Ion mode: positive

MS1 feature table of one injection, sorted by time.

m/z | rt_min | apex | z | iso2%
355.113 | 4.98 | 3.1e1 | - | -
579.127 | 4.98 | 1.6e1 | - | -
169.968 | 4.98 | 1.1e1 | - | -
112.958 | 4.99 | 1.4e1 | - | -
671.184 | 5.00 | 4.8e1 | - | -
186.954 | 5.00 | 2.8e1 | - | -
111.977 | 5.01 | 2.0e1 | - | -
569.801 | 5.03 | 2.5e1 | - | -
189.088 | 5.03 | 2.5e1 | - | -
114.964 | 5.03 | 1.5e1 | - | -
128.946 | 5.05 | 4.7e1 | - | -
186.949 | 5.05 | 3.8e1 | - | -
139.020 | 5.08 | 1.3e1 | - | -
442.218 | 5.11 | 6.4e1 | - | -
127.035 | 5.11 | 4.1e1 | - | -
103.033 | 5.11 | 1.4e1 | - | -
128.950 | 5.12 | 4.3e1 | - | -
145.044 | 5.12 | 2.8e1 | - | -
289.089 | 5.12 | 3.5e1 | - | -
570.186 | 5.13 | 3.5e1 | - | -
801.185 | 5.15 | 3.1e1 | - | -
112.010 | 5.15 | 1.3e1 | - | -
113.961 | 5.16 | 6.4e1 | - | -
157.998 | 5.17 | 1.7e1 | - | -
169.972 | 5.17 | 1.1e1 | - | -
128.948 | 5.18 | 5.5e1 | - | -
114.969 | 5.19 | 1.2e1 | - | -
937.263 | 5.21 | 1.5e1 | - | -
327.121 | 5.22 | 1.8e1 | - | -
112.014 | 5.23 | 1.8e1 | - | -
541.152 | 5.23 | 1.2e1 | - | -
403.094 | 5.23 | 3.1e1 | - | -
123.039 | 5.23 | 1.8e1 | - | -
247.967 | 5.23 | 1.7e1 | - | -
100.503 | 5.23 | 1.2e1 | - | -
105.035 | 5.24 | 1.9e1 | - | -
169.976 | 5.24 | 1.3e1 | - | -
677.267 | 5.24 | 1.0e1 | - | -
741.175 | 5.25 | 6.2e1 | - | -
141.956 | 5.27 | 3.6e1 | - | -
149.027 | 5.28 | 2.6e1 | - | -
145.922 | 5.28 | 1.3e1 | - | -
1007.226 | 5.29 | 2.9e1 | - | -
589.073 | 5.29 | 2.9e1 | - | -
593.037 | 5.30 | 2.4e1 | - | -
525.119 | 5.31 | 3.5e1 | - | -
139.978 | 5.32 | 1.3e1 | - | -
112.010 | 5.34 | 1.6e1 | - | -
653.157 | 5.36 | 2.7e1 | - | -
143.957 | 5.36 | 1.2e1 | - | -
130.963 | 5.38 | 6.8e1 | - | -
159.960 | 5.40 | 1.4e1 | - | -
846.194 | 5.41 | 2.3e1 | - | -
112.009 | 5.42 | 2.0e1 | - | -
171.994 | 5.44 | 1.1e1 | - | -
128.949 | 5.45 | 5.4e1 | - | -
128.946 | 5.46 | 4.5e1 | - | -
660.181 | 5.47 | 1.8e1 | - | -
115.960 | 5.47 | 1.7e1 | - | -
145.929 | 5.47 | 1.4e1 | - | -
711.172 | 5.48 | 5.7e1 | - | -
597.252 | 5.48 | 1.1e1 | - | -
744.177 | 5.49 | 1.5e1 | - | -
111.984 | 5.51 | 2.1e1 | - | -
737.197 | 5.51 | 1.1e1 | - | -
110.016 | 5.52 | 2.0e1 | - | -
159.960 | 5.52 | 1.2e1 | - | -
759.192 | 5.53 | 5.1e1 | 1 | -
691.207 | 5.54 | 4.3e1 | - | -
671.172 | 5.55 | 1.4e1 | - | -
157.992 | 5.55 | 1.4e1 | - | -
145.927 | 5.56 | 1.7e1 | - | -
110.019 | 5.56 | 1.3e1 | - | -
112.012 | 5.57 | 1.9e1 | - | -
801.238 | 5.60 | 1.4e1 | - | -
112.955 | 5.61 | 1.9e1 | - | -
157.996 | 5.61 | 1.6e1 | - | -
262.980 | 5.62 | 1.5e1 | - | -
114.972 | 5.64 | 1.3e1 | - | -
111.015 | 5.65 | 5.3e1 | - | -
143.950 | 5.65 | 1.2e1 | - | -
111.515 | 5.65 | 1.1e1 | - | -
551.123 | 5.67 | 3.0e1 | - | -
771.238 | 5.67 | 2.8e1 | - | -
451.133 | 5.69 | 3.7e1 | - | -
145.925 | 5.70 | 1.6e1 | - | -
169.973 | 5.70 | 1.6e1 | - | -
156.960 | 5.72 | 1.2e1 | - | -
141.957 | 5.73 | 3.5e1 | - | -
711.167 | 5.73 | 3.5e1 | - | -
601.106 | 5.73 | 2.5e1 | - | -
674.068 | 5.73 | 2.1e1 | - | -
111.978 | 5.74 | 1.7e1 | - | -
493.111 | 5.74 | 1.7e1 | - | -
331.078 | 5.74 | 1.3e1 | - | -
143.954 | 5.75 | 1.0e1 | - | -
115.963 | 5.77 | 2.0e1 | - | -
145.933 | 5.78 | 1.6e1 | - | -
186.952 | 5.80 | 4.5e1 | - | -
110.014 | 5.80 | 2.1e1 | - | -
100.507 | 5.80 | 1.6e1 | - | -
130.960 | 5.81 | 4.4e1 | - | -
745.184 | 5.82 | 6.5e1 | - | -
697.159 | 5.83 | 1.1e1 | - | -
128.948 | 5.84 | 6.0e1 | - | -
113.961 | 5.84 | 6.2e1 | - | -
141.955 | 5.85 | 3.6e1 | - | -
746.186 | 5.85 | 2.7e1 | - | -
113.963 | 5.86 | 4.8e1 | - | -
169.974 | 5.86 | 1.6e1 | - | -
102.013 | 5.87 | 1.2e1 | - | -
477.203 | 5.88 | 1.9e1 | - | -
233.976 | 5.89 | 3.0e1 | - | -
233.985 | 5.90 | 3.4e1 | - | -
121.026 | 5.91 | 4.3e1 | - | -
169.977 | 5.91 | 1.4e1 | - | -
358.131 | 5.94 | 3.0e1 | - | -
311.116 | 5.94 | 1.3e1 | - | -
139.983 | 5.94 | 1.3e1 | - | -
1708.091 | 5.94 | 1.3e1 | - | -
110.015 | 5.96 | 1.8e1 | - | -
687.188 | 5.97 | 1.5e1 | - | -
143.955 | 5.98 | 1.4e1 | - | -
186.954 | 5.99 | 5.2e1 | - | -
805.203 | 6.00 | 3.7e1 | - | -
111.981 | 6.00 | 2.4e1 | - | -
1209.409 | 6.00 | 1.6e1 | - | -
141.960 | 6.02 | 3.5e1 | - | -
114.968 | 6.02 | 1.5e1 | - | -
469.102 | 6.03 | 2.5e1 | - | -
112.013 | 6.04 | 2.8e1 | - | -
727.177 | 6.05 | 3.0e1 | - | -
115.965 | 6.05 | 1.6e1 | - | -
141.956 | 6.07 | 3.4e1 | - | -
169.977 | 6.09 | 1.7e1 | - | -
110.011 | 6.09 | 1.2e1 | - | -
159.965 | 6.14 | 1.5e1 | - | -
689.199 | 6.15 | 4.8e1 | - | -
114.971 | 6.15 | 1.1e1 | - | -
111.980 | 6.16 | 2.1e1 | - | -
112.956 | 6.16 | 2.1e1 | - | -
159.965 | 6.16 | 1.5e1 | - | -
159.959 | 6.19 | 1.6e1 | - | -
241.874 | 6.20 | 1.3e1 | - | -
143.959 | 6.20 | 1.1e1 | - | -
110.016 | 6.21 | 1.9e1 | - | -
128.949 | 6.22 | 5.6e1 | - | -
114.969 | 6.22 | 1.6e1 | - | -
115.961 | 6.26 | 1.6e1 | - | -
169.974 | 6.27 | 2.0e1 | - | -
145.923 | 6.27 | 1.2e1 | - | -
113.964 | 6.27 | 6.0e1 | - | -
111.516 | 6.27 | 1.1e1 | - | -
128.946 | 6.29 | 5.3e1 | - | -
154.987 | 6.29 | 1.6e1 | - | -
159.962 | 6.29 | 1.3e1 | - | -
301.246 | 6.30 | 3.5e1 | - | -
141.956 | 6.31 | 4.1e1 | 1 | -
111.982 | 6.31 | 2.2e1 | - | -
283.236 | 6.31 | 1.5e1 | - | -
257.219 | 6.33 | 1.7e1 | - | -
683.335 | 6.33 | 1.4e1 | - | -
186.951 | 6.34 | 4.1e1 | - | -
112.957 | 6.35 | 1.5e1 | - | -
171.987 | 6.35 | 1.4e1 | - | -
156.967 | 6.35 | 1.2e1 | - | -
141.953 | 6.36 | 3.3e1 | - | -
130.003 | 6.44 | 1.4e1 | - | -
130.964 | 6.45 | 6.6e1 | - | -
419.086 | 6.45 | 2.1e1 | - | -
159.961 | 6.45 | 1.0e1 | - | -
186.954 | 6.46 | 5.1e1 | - | -
405.112 | 6.47 | 1.5e1 | - | -
157.998 | 6.48 | 1.4e1 | - | -
114.968 | 6.51 | 1.4e1 | - | -
115.961 | 6.53 | 2.6e1 | - | -
126.956 | 6.54 | 1.0e1 | - | -
112.011 | 6.55 | 3.0e1 | - | -
130.963 | 6.55 | 6.1e1 | - | -
141.956 | 6.58 | 3.8e1 | - | -
111.516 | 6.58 | 1.1e1 | - | -
112.013 | 6.60 | 3.1e1 | - | -
801.279 | 6.60 | 1.3e1 | - | -
549.294 | 6.61 | 3.2e1 | - | -
111.981 | 6.61 | 2.1e1 | - | -
154.987 | 6.62 | 1.3e1 | - | -
112.956 | 6.63 | 2.1e1 | - | -
169.972 | 6.63 | 1.9e1 | - | -
149.948 | 6.64 | 1.0e1 | - | -
128.948 | 6.66 | 6.6e1 | - | -
186.954 | 6.66 | 5.3e1 | - | -
157.999 | 6.66 | 1.9e1 | - | -
145.927 | 6.71 | 2.1e1 | - | -
169.973 | 6.71 | 1.5e1 | - | -
157.077 | 6.71 | 1.2e1 | - | -
157.996 | 6.72 | 1.9e1 | - | -
159.963 | 6.72 | 1.0e1 | - | -
100.506 | 6.73 | 1.8e1 | - | -
141.958 | 6.74 | 5.0e1 | 1 | -
139.985 | 6.75 | 1.9e1 | - | -
